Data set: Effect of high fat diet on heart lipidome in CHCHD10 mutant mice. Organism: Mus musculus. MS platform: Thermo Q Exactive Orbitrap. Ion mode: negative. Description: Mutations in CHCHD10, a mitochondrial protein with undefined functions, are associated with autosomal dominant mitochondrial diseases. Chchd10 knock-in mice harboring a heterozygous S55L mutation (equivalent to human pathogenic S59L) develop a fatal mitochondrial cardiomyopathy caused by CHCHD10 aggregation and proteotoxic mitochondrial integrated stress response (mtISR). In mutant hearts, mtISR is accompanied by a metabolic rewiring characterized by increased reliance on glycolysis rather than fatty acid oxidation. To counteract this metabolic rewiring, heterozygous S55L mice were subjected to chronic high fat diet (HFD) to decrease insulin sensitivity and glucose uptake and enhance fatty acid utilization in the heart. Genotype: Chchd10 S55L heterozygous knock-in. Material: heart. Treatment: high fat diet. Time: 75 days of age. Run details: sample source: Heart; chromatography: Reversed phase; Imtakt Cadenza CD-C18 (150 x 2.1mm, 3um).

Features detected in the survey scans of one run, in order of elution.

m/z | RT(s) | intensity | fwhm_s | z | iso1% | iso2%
674.3415 | 379 | 5.5e4 | 6 | - | - | -
578.3105 | 379 | 4.9e4 | 10 | - | - | -
714.4694 | 379 | 4.9e4 | 9 | - | - | -
562.3548 | 379 | 4.7e4 | 6 | - | - | -
660.3502 | 379 | 4.6e4 | 7 | - | - | -
634.3338 | 380 | 5.0e5 | 9 | 1 | 28 | -
599.3201 | 380 | 3.6e5 | 10 | 1 | 28 | -
536.2993 | 380 | 1.5e5 | 10 | - | - | -
726.3557 | 380 | 9.9e4 | 7 | 1 | 19 | -
650.3076 | 380 | 7.0e4 | 9 | - | - | -
686.3040 | 380 | 4.3e4 | 7 | - | - | -
980.6708 | 381 | 3.1e5 | 7 | 1 | 54 | 16
761.3350 | 381 | 6.2e4 | 12 | - | - | -
696.3050 | 381 | 4.6e4 | 8 | - | - | -
713.3522 | 382 | 3.9e5 | 9 | 1 | 36 | -
665.3609 | 382 | 1.4e5 | 13 | 1 | 47 | -
550.2560 | 382 | 1.3e5 | 8 | - | - | -
905.5642 | 382 | 1.2e5 | 6 | - | - | -
572.2381 | 382 | 1.1e5 | 7 | 1 | 9 | -
973.6275 | 382 | 1.0e5 | 7 | 1 | 71 | -
510.2369 | 382 | 9.7e4 | 8 | - | - | -
1048.6573 | 382 | 7.3e4 | 8 | 1 | 85 | -
1041.6144 | 382 | 5.0e4 | 5 | - | - | -
1116.6467 | 382 | 4.3e4 | 7 | - | - | -
537.2567 | 384 | 3.1e5 | 7 | 1 | 28 | -
588.2536 | 384 | 2.2e5 | 7 | 1 | 28 | -
536.2392 | 384 | 9.5e4 | 7 | - | - | -
927.5469 | 384 | 8.3e4 | 6 | 1 | 62 | -
582.2368 | 384 | 7.9e4 | 8 | 1 | 32 | -
605.2445 | 384 | 6.9e4 | 6 | - | - | -
650.2241 | 384 | 6.6e4 | 6 | - | - | -
604.2280 | 384 | 6.5e4 | 5 | - | - | -
947.6115 | 384 | 6.0e4 | 6 | 1 | 49 | -
553.2303 | 384 | 4.9e4 | 6 | - | - | -
552.2036 | 384 | 4.4e4 | 6 | - | - | -
687.3072 | 385 | 6.7e4 | 7 | - | - | -
656.2413 | 385 | 6.2e4 | 9 | 1 | 31 | -
652.3830 | 385 | 5.0e4 | 8 | - | - | -
578.2248 | 385 | 4.3e4 | 5 | - | - | -
550.3155 | 386 | 7.7e4 | 12 | - | - | -
682.4304 | 387 | 1.7e5 | 7 | 1 | 41 | -
524.2992 | 387 | 6.4e4 | 9 | - | - | -
732.4076 | 387 | 4.9e4 | 5 | - | - | -
395.2474 | 387 | 4.3e4 | 12 | - | - | -
664.4201 | 388 | 3.8e5 | 8 | 1 | 41 | 12
295.2279 | 388 | 2.9e5 | 8 | 1 | 26 | -
938.6243 | 388 | 1.8e5 | 6 | 1 | 55 | -
666.3990 | 388 | 1.2e5 | 11 | 1 | 35 | -
638.3313 | 388 | 1.1e5 | 8 | - | - | -
960.6068 | 388 | 9.4e4 | 6 | 1 | 59 | -
445.2785 | 388 | 7.8e4 | 35 | - | - | -
458.2820 | 388 | 7.0e4 | 19 | - | - | -
624.3164 | 388 | 6.2e4 | 8 | - | - | -
706.2902 | 388 | 5.2e4 | 12 | - | - | -
362.8753 | 388 | 4.5e4 | 33 | - | - | -
543.2966 | 389 | 2.5e5 | 9 | 1 | 30 | 29
605.2975 | 389 | 2.3e5 | 9 | 1 | 31 | -
584.3574 | 389 | 2.0e5 | 8 | 1 | 32 | -
574.3166 | 389 | 1.8e5 | 7 | - | - | -
626.2657 | 389 | 1.8e5 | 7 | 1 | 44 | 26
685.3573 | 389 | 1.6e5 | 8 | 1 | 42 | -
585.2625 | 389 | 1.6e5 | 8 | - | - | -
637.2876 | 389 | 1.5e5 | 11 | - | - | -
489.2773 | 389 | 1.4e5 | 6 | - | - | -
1013.7301 | 389 | 1.2e5 | 8 | - | - | -
630.2618 | 389 | 1.1e5 | 7 | 1 | 52 | -
582.3416 | 389 | 1.1e5 | 7 | - | - | -
705.2750 | 389 | 9.2e4 | 9 | - | - | -
633.2688 | 389 | 8.5e4 | 8 | - | - | -
992.6592 | 389 | 7.6e4 | 5 | - | - | -
548.3340 | 389 | 6.1e4 | 6 | - | - | -
265.1477 | 389 | 5.9e4 | 16 | - | - | -
653.2517 | 389 | 5.4e4 | 8 | - | - | -
1113.6210 | 389 | 4.9e4 | 6 | - | - | -
655.2511 | 389 | 4.5e4 | 8 | - | - | -
447.0922 | 391 | 3.7e5 | 8 | 1 | 22 | -
615.2957 | 391 | 3.1e5 | 8 | 1 | 27 | -
569.2975 | 391 | 2.9e5 | 8 | - | - | -
401.0865 | 391 | 2.9e5 | 8 | 1 | 20 | -
683.2828 | 391 | 1.9e5 | 13 | - | - | -
552.3190 | 391 | 1.6e5 | 9 | - | - | -
689.3007 | 391 | 1.6e5 | 11 | 1 | 34 | -
1006.6863 | 391 | 1.0e5 | 8 | 1 | 48 | -
1078.6398 | 391 | 9.4e4 | 8 | 1 | 72 | -
483.3255 | 391 | 9.2e4 | 6 | - | - | -
288.2918 | 391 | 8.7e4 | 8 | - | - | -
1009.6389 | 391 | 7.9e4 | 6 | 1 | 83 | -
1071.5974 | 391 | 6.9e4 | 7 | - | - | -
587.2640 | 391 | 5.7e4 | 8 | - | - | -
1129.6391 | 391 | 5.0e4 | 6 | - | - | -
649.9530 | 391 | 4.8e4 | 6 | - | - | -
583.3155 | 392 | 4.6e5 | 9 | 1 | 21 | -
986.6213 | 392 | 3.8e5 | 6 | 1 | 55 | 17
592.3622 | 392 | 3.5e5 | 9 | 1 | 26 | -
1061.6530 | 392 | 1.8e5 | 7 | 1 | 52 | -
970.6773 | 392 | 1.6e5 | 6 | - | - | -
638.3028 | 392 | 1.2e5 | 11 | - | - | -
586.2901 | 392 | 1.0e5 | 11 | 1 | 24 | -
957.5952 | 392 | 1.0e5 | 5 | 1 | 52 | -
329.0470 | 392 | 9.1e4 | 8 | - | - | -
